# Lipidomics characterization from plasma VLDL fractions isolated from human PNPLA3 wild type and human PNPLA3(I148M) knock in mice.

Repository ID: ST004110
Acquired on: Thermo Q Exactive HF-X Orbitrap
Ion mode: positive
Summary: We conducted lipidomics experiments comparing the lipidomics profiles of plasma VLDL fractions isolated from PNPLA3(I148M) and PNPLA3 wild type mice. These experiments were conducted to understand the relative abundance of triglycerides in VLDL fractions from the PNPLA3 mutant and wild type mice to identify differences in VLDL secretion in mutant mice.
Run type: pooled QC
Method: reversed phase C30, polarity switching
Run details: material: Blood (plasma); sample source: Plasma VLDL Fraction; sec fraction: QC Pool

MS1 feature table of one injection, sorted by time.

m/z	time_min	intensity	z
381.2606	25.38	1.8e5	-
321.2032	25.39	1.0e6	-
345.2759	25.39	9.5e5	-
293.1718	25.39	9.5e5	-
351.1769	25.39	7.4e5	-
265.1770	25.39	7.2e5	-
283.1875	25.39	6.2e5	-
351.2138	25.39	6.0e5	-
349.2344	25.39	5.8e5	-
379.2202	25.39	5.6e5	-
453.2199	25.39	5.3e5	-
269.1971	25.39	5.1e5	-
443.2364	25.39	5.0e5	-
441.2203	25.39	4.8e5	-
367.2451	25.39	4.7e5	-
439.2416	25.39	4.0e5	-
303.1564	25.39	3.9e5	-
335.1822	25.39	3.9e5	-
291.1561	25.39	3.9e5	-
219.1605	25.39	3.8e5	-
347.2186	25.39	3.7e5	-
409.2310	25.39	3.6e5	-
251.1614	25.39	3.5e5	-
266.1239	25.39	3.4e5	-
451.2035	25.39	3.3e5	-
363.2500	25.39	3.3e5	-
377.2042	25.39	3.3e5	-
338.1931	25.39	3.1e5	-
392.9939	25.39	3.1e5	-
437.2251	25.39	3.0e5	-
467.2359	25.39	3.0e5	-
266.1611	25.39	3.0e5	-
233.1759	25.39	2.9e5	-
349.1979	25.39	2.6e5	-
257.1971	25.39	2.6e5	-
335.1444	25.39	2.6e5	-
387.3228	25.39	2.6e5	-
333.1658	25.39	2.6e5	-
307.2128	25.39	2.6e5	-
224.8603	25.39	2.5e5	-
365.2658	25.39	2.4e5	-
348.1777	25.39	2.3e5	-
377.2293	25.39	2.3e5	-
245.1070	25.39	2.2e5	-
379.2450	25.39	2.0e5	-
347.1937	25.39	2.0e5	-
224.1144	25.39	1.9e5	-
242.1247	25.39	1.9e5	-
337.1980	25.41	1.0e6	-
265.2134	25.41	1.0e6	-
353.2293	25.41	8.2e5	-
319.2237	25.41	5.6e5	-
321.2395	25.41	3.7e5	-
247.1554	25.41	3.7e5	-
403.3178	25.41	3.4e5	-
469.2517	25.41	3.0e5	-
352.2086	25.41	2.9e5	-
350.1934	25.41	2.8e5	-
305.1716	25.41	2.7e5	-
250.1662	25.41	2.7e5	-
421.2307	25.41	2.7e5	-
363.2134	25.41	2.6e5	-
285.1920	25.41	2.3e5	-
423.2466	25.41	2.3e5	-
262.1659	25.41	2.2e5	-
379.2080	25.41	1.9e5	-
213.1709	25.42	9.8e5	-
246.1013	25.42	8.8e5	-
210.1733	25.42	6.3e5	-
249.1547	25.42	6.2e5	-
279.1926	25.42	5.2e5	-
222.1351	25.42	4.9e5	-
331.2238	25.42	4.4e5	-
301.2232	25.42	4.1e5	-
345.2395	25.42	4.1e5	-
412.3184	25.42	3.8e5	-
264.1816	25.42	3.4e5	-
319.1877	25.42	3.1e5	-
250.1296	25.42	2.9e5	-
201.1711	25.42	2.9e5	-
205.0749	25.42	2.9e5	-
317.2083	25.42	2.8e5	-
320.1830	25.42	2.6e5	-
277.1771	25.42	2.5e5	-
271.2127	25.42	2.1e5	-
243.0194	25.42	2.1e5	-
341.2297	25.42	2.0e5	-
255.1563	25.44	1.1e6	-
269.1719	25.44	7.8e5	-
295.2240	25.44	6.9e5	-
398.3026	25.44	6.7e5	-
261.0657	25.44	6.5e5	-
211.0928	25.44	5.9e5	-
229.1659	25.44	5.3e5	-
347.2551	25.44	4.9e5	-
228.1456	25.44	4.0e5	-
305.2083	25.44	4.0e5	-
234.1347	25.44	3.7e5	-
273.0856	25.44	3.2e5	-
216.1456	25.44	3.0e5	-
